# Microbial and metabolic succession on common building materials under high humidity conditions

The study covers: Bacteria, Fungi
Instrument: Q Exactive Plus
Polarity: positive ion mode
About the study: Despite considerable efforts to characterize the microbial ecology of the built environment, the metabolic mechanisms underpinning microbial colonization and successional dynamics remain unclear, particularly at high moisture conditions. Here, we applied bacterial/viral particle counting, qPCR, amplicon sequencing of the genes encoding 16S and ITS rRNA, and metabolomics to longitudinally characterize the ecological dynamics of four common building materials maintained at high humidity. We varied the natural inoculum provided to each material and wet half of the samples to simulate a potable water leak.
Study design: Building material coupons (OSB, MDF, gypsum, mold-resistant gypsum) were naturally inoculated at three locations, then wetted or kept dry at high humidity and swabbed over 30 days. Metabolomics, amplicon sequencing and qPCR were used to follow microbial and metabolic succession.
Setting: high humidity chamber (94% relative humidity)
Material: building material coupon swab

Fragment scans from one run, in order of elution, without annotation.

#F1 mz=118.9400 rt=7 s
{56.9428, 5%}
{72.9376, 14%}
{78.9975, 16%}
{90.9478, 15%}
{91.0545, 100%}
{97.0080, 13%}
{102.0133, 16%}
{118.9434, 3%}

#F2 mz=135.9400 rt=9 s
{56.9429, 11%}
{72.9377, 13%}
{73.0653, 100%}
{74.0685, 10%}
{74.9532, 7%}
{89.0601, 18%}
{90.9480, 15%}
{118.9425, 10%}

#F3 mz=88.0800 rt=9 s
{61.0290, 9%}
{70.0656, 26%}
{70.9124, 4%}
{72.0449, 21%}
{88.0761, 100%}

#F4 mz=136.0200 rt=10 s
{56.9429, 16%}
{72.9376, 29%}
{73.0653, 100%}
{74.0687, 15%}
{74.9532, 15%}
{89.0602, 22%}
{90.9480, 25%}
{118.9430, 10%}
{136.0213, 42%}

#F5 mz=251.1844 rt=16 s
{59.0499, 35%}
{95.0861, 3%}
{98.9844, 10%}
{101.0600, 9%}
{120.0571, 11%}
{149.0231, 100%}
{150.0266, 3%}
{177.0547, 7%}
{194.9402, 16%}
{233.1907, 3%}

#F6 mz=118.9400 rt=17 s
{56.9429, 5%}
{57.0705, 3%}
{72.9375, 23%}
{78.9975, 15%}
{90.9480, 14%}
{91.0546, 100%}
{97.0079, 11%}
{102.0135, 17%}
{118.9425, 6%}

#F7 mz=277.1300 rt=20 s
{105.0185, 5%}
{111.0080, 4%}
{114.0913, 7%}
{115.0392, 14%}
{129.0179, 17%}
{133.0493, 9%}
{139.0024, 4%}
{157.0493, 100%}
{158.0530, 5%}
{197.8907, 3%}
{235.8707, 4%}
{253.8803, 13%}

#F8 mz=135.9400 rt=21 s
{56.9429, 8%}
{72.9377, 19%}
{73.0653, 100%}
{74.0687, 8%}
{74.9533, 8%}
{89.0600, 18%}
{90.9480, 21%}
{118.9424, 9%}

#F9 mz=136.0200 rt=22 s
{56.9430, 14%}
{72.9377, 31%}
{73.0653, 100%}
{74.0686, 13%}
{74.9533, 11%}
{89.0601, 18%}
{90.9480, 45%}
{118.9426, 18%}
{136.0213, 62%}

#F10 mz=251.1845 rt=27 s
{59.0498, 34%}
{79.0545, 3%}
{81.0703, 3%}
{98.9844, 11%}
{101.0598, 11%}
{120.0570, 19%}
{137.0954, 3%}
{149.0230, 100%}
{150.0260, 4%}
{161.0963, 4%}
{179.0001, 4%}
{194.9408, 13%}
{212.9510, 4%}
{233.1891, 4%}

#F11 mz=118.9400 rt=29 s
{56.9429, 13%}
{59.0499, 3%}
{72.9377, 30%}
{73.0654, 4%}
{78.9977, 13%}
{90.9482, 16%}
{91.0546, 100%}
{97.0080, 12%}
{102.0134, 15%}
{118.9430, 7%}

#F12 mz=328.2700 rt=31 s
{75.0266, 65%}
{93.0370, 21%}
{98.9844, 100%}
{117.0730, 17%}
{208.8833, 5%}
{236.8775, 15%}
{246.8620, 27%}
{254.8887, 4%}
{264.8725, 50%}
{282.8830, 16%}
{286.2184, 8%}
{304.2284, 14%}

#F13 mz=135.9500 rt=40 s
{56.9429, 6%}
{63.9437, 7%}
{71.9838, 6%}
{72.9379, 18%}
{73.0653, 100%}
{89.0603, 15%}
{90.9482, 31%}
{125.8534, 8%}

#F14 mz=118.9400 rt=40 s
{56.9430, 5%}
{58.0657, 3%}
{72.9376, 31%}
{73.0653, 3%}
{77.0234, 4%}
{78.9977, 10%}
{90.9480, 19%}
{91.0545, 100%}
{97.0077, 9%}
{100.1121, 3%}
{102.0132, 9%}
{118.9430, 12%}

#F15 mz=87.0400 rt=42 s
{56.9654, 19%}
{59.0497, 54%}
{70.0657, 100%}
{72.9378, 12%}

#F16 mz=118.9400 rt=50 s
{56.9429, 14%}
{59.0497, 3%}
{72.9377, 30%}
{78.9974, 5%}
{90.9481, 21%}
{91.0546, 100%}
{102.0132, 5%}
{118.9430, 6%}

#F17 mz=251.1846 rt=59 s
{59.0498, 39%}
{81.0703, 3%}
{98.9846, 10%}
{101.0600, 8%}
{120.0569, 18%}
{149.0231, 100%}
{177.0546, 4%}
{194.9421, 13%}
{232.9247, 11%}
{233.1890, 3%}

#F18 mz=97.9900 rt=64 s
{56.9655, 100%}
{70.0131, 3%}
{79.0183, 11%}
{87.0043, 4%}
{88.0235, 5%}

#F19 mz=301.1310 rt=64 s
{84.9601, 100%}
{102.9703, 4%}
{145.0174, 5%}
{163.0275, 5%}
{186.9224, 10%}
{188.9554, 13%}
{190.9153, 11%}
{197.8918, 9%}
{198.8897, 46%}
{208.9245, 5%}
{214.8842, 4%}
{214.9172, 36%}
{214.9712, 6%}
{215.0951, 10%}
{215.9024, 19%}
{216.9001, 82%}
{216.9504, 11%}
{218.9103, 38%}
{232.9272, 28%}
{232.9625, 5%}
{232.9824, 11%}
{233.1055, 13%}
{234.9108, 15%}
{234.9599, 6%}
{236.9205, 37%}
{237.9090, 13%}
{241.8842, 4%}
{242.8794, 25%}
{250.9377, 6%}
{251.1168, 4%}
{254.9297, 4%}
{259.8917, 4%}
{260.8904, 40%}
{260.9780, 6%}
{278.8994, 5%}
{278.9865, 10%}

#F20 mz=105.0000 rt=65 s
{56.9655, 11%}
{68.9827, 35%}
{84.0154, 4%}
{84.9602, 3%}
{86.9931, 100%}
{87.9937, 7%}
{95.0494, 4%}
{105.0034, 62%}

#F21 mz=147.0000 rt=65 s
{56.9655, 15%}
{59.0498, 8%}
{68.9827, 14%}
{69.9834, 8%}
{82.0143, 23%}
{82.9286, 8%}
{83.0148, 20%}
{84.0117, 12%}
{84.9443, 16%}
{84.9601, 62%}
{86.9931, 29%}
{87.9562, 9%}
{87.9937, 17%}
{88.9530, 93%}
{88.9906, 12%}
{92.9500, 7%}
{96.9614, 5%}
{100.0245, 24%}
{100.9391, 26%}
{100.9912, 7%}
{101.0253, 23%}
{102.0222, 12%}
{105.0037, 15%}
{106.0042, 11%}
{106.9634, 6%}
{107.0011, 5%}
{110.0088, 62%}
{110.9754, 6%}
{111.0096, 63%}
{112.0063, 40%}
{128.0191, 87%}
{128.9337, 13%}
{128.9509, 8%}
{129.0202, 100%}
{130.0165, 59%}
{135.0749, 5%}

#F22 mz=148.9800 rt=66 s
{56.9656, 3%}
{59.0498, 4%}
{71.9524, 7%}
{73.0653, 9%}
{84.9601, 100%}
{86.9431, 3%}
{102.9379, 4%}
{102.9706, 4%}
{103.0241, 3%}
{105.0390, 5%}
{112.0062, 4%}
{121.0281, 10%}
{130.0165, 3%}
{130.9661, 4%}
{131.0188, 10%}

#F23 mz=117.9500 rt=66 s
{56.9655, 14%}
{58.9616, 4%}
{58.9985, 4%}
{82.0142, 100%}
{83.0148, 5%}
{99.9353, 5%}
{100.0246, 83%}
{100.9913, 4%}
{101.0252, 4%}

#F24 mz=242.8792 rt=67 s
{84.9602, 15%}
{175.0642, 5%}
{179.0013, 18%}
{182.9628, 4%}
{190.9878, 4%}
{197.0120, 20%}
{200.9726, 42%}
{201.9737, 16%}
{202.9708, 7%}
{203.0588, 8%}
{215.0245, 8%}
{218.9832, 100%}
{219.9843, 39%}
{220.9814, 16%}
{221.0696, 3%}

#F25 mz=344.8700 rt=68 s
{75.0266, 83%}
{84.9603, 6%}
{93.0369, 22%}
{117.0733, 20%}
{158.9275, 4%}
{177.0775, 5%}
{186.9227, 11%}
{204.9319, 5%}
{214.9173, 100%}
{216.9508, 6%}
{232.9277, 68%}
{232.9842, 6%}
{234.9600, 6%}
{248.9003, 5%}
{250.9385, 21%}
{256.9304, 7%}
{268.3367, 5%}
{274.9391, 5%}
{276.8690, 5%}
{282.9821, 10%}
{284.9945, 6%}
{286.2190, 65%}
{299.0096, 6%}
{303.0068, 36%}
{303.1816, 5%}
{304.2289, 72%}
{308.9579, 5%}
{321.0155, 8%}
{327.0399, 5%}

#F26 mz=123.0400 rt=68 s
{56.9655, 20%}
{61.0079, 4%}
{68.9827, 34%}
{70.0131, 26%}
{79.0183, 52%}
{82.0141, 5%}
{86.9562, 4%}
{86.9930, 100%}
{87.9937, 9%}
{88.0234, 16%}
{100.0245, 5%}
{105.0034, 57%}
{106.0041, 5%}

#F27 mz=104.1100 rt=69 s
{56.9655, 5%}
{58.0658, 2%}
{60.0814, 13%}
{60.9582, 2%}
{68.9827, 30%}
{84.0153, 2%}
{84.9601, 3%}
{85.9632, 2%}
{86.9930, 34%}
{104.1071, 100%}

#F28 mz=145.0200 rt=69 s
{68.9827, 5%}
{80.9317, 4%}
{82.0142, 19%}
{82.9474, 6%}
{84.9601, 40%}
{85.9634, 14%}
{86.9561, 6%}
{86.9642, 3%}
{86.9930, 19%}
{98.9421, 9%}
{100.0245, 24%}
{102.9703, 4%}
{105.0034, 13%}
{110.0087, 64%}
{126.9366, 5%}
{128.0190, 100%}

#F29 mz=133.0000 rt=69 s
{56.9655, 100%}
{68.9827, 6%}
{74.9380, 4%}
{86.9931, 18%}
{97.9916, 11%}
{105.0034, 10%}
{115.9640, 4%}
{132.9980, 4%}

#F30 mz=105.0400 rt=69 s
{56.9655, 16%}
{68.9827, 75%}
{69.9833, 7%}
{84.0153, 6%}
{84.9601, 5%}
{86.9931, 100%}
{87.9936, 7%}
{91.0230, 4%}
{95.0494, 4%}
{100.9910, 3%}

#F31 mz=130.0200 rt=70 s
{56.9654, 34%}
{57.0704, 4%}
{69.0703, 4%}
{70.9423, 15%}
{70.9802, 38%}
{71.0498, 4%}
{71.9408, 100%}
{71.9524, 54%}
{73.0652, 4%}
{84.0117, 80%}
{84.9601, 60%}
{88.0760, 6%}
{88.1125, 3%}
{88.9529, 38%}
{88.9907, 71%}
{90.0225, 3%}
{100.9913, 12%}
{102.0221, 70%}
{105.0388, 5%}
{107.0011, 27%}
{109.0415, 5%}
{111.9685, 13%}
{112.0064, 50%}
{112.9667, 48%}
{118.0463, 5%}
{119.0015, 4%}
{119.0358, 3%}
{120.0326, 5%}
{130.0165, 76%}

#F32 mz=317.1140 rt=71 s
{58.9326, 4%}
{72.9209, 4%}
{84.9601, 44%}
{110.9901, 5%}
{148.8112, 5%}
{158.9277, 6%}
{186.9222, 59%}
{196.8908, 12%}
{204.9328, 29%}
{211.9912, 5%}
{214.9178, 100%}
{216.9512, 19%}
{228.9857, 6%}
{229.1073, 5%}
{230.8908, 27%}
{230.9486, 12%}
{232.8750, 7%}
{232.9280, 70%}
{234.8842, 5%}
{234.9605, 6%}
{234.9876, 5%}
{240.8810, 20%}
{247.1219, 8%}
{248.9005, 37%}
{248.9583, 19%}
{250.9383, 23%}
{252.8946, 6%}
{258.8926, 29%}
{258.9445, 23%}
{262.8068, 6%}
{276.9541, 20%}
{291.6881, 7%}
{299.1180, 7%}

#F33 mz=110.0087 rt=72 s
{56.9655, 100%}
{70.0130, 15%}
{79.0183, 46%}
{88.0235, 26%}

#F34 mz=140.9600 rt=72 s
{56.9654, 5%}
{82.0142, 100%}
{84.9600, 10%}
{86.9561, 5%}
{86.9645, 5%}
{95.0856, 9%}
{99.9354, 4%}
{100.0246, 88%}
{113.9638, 12%}
{118.0350, 4%}
{130.0095, 4%}

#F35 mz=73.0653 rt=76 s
{55.0549, 12%}
{56.0501, 4%}
{56.9655, 100%}
{73.0653, 29%}

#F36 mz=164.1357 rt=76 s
{56.9656, 6%}
{57.0705, 4%}
{72.9376, 6%}
{82.0142, 6%}
{84.9601, 100%}
{86.9561, 12%}
{86.9640, 6%}
{86.9931, 4%}
{89.0602, 5%}
{90.9481, 10%}
{100.0247, 9%}
{100.9391, 3%}
{100.9912, 14%}
{102.9705, 7%}
{118.9426, 10%}
{119.0017, 14%}
{119.9753, 4%}
{128.9335, 6%}
{142.0346, 4%}
{146.9962, 40%}
{147.0322, 3%}
{147.0503, 5%}

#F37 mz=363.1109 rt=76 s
{70.9025, 4%}
{84.9602, 7%}
{90.0243, 5%}
{152.8679, 4%}
{186.9228, 19%}
{214.9177, 100%}
{216.9500, 6%}
{224.8095, 6%}
{232.9276, 76%}
{250.9399, 12%}
{253.0783, 6%}
{354.3720, 5%}

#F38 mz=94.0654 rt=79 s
{56.9654, 5%}
{58.9985, 7%}
{62.0244, 5%}
{67.0548, 6%}
{71.0297, 70%}
{72.0285, 7%}
{80.0349, 16%}
{82.0143, 16%}
{94.0654, 100%}

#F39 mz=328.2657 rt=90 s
{75.0266, 64%}
{93.0373, 23%}
{98.9845, 100%}
{117.0733, 17%}
{148.8155, 3%}
{196.0833, 4%}
{286.2178, 4%}
{304.2298, 5%}

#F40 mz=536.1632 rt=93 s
{51.9187, 5%}
{61.9424, 4%}
{72.9180, 8%}
{85.0288, 8%}
{104.0728, 6%}
{147.1210, 6%}
{147.9112, 6%}
{148.8125, 8%}
{149.0448, 35%}
{167.0552, 30%}
{281.0494, 41%}
{299.0609, 100%}
{300.0606, 13%}
{344.9759, 14%}
{463.4489, 8%}
{528.2335, 7%}
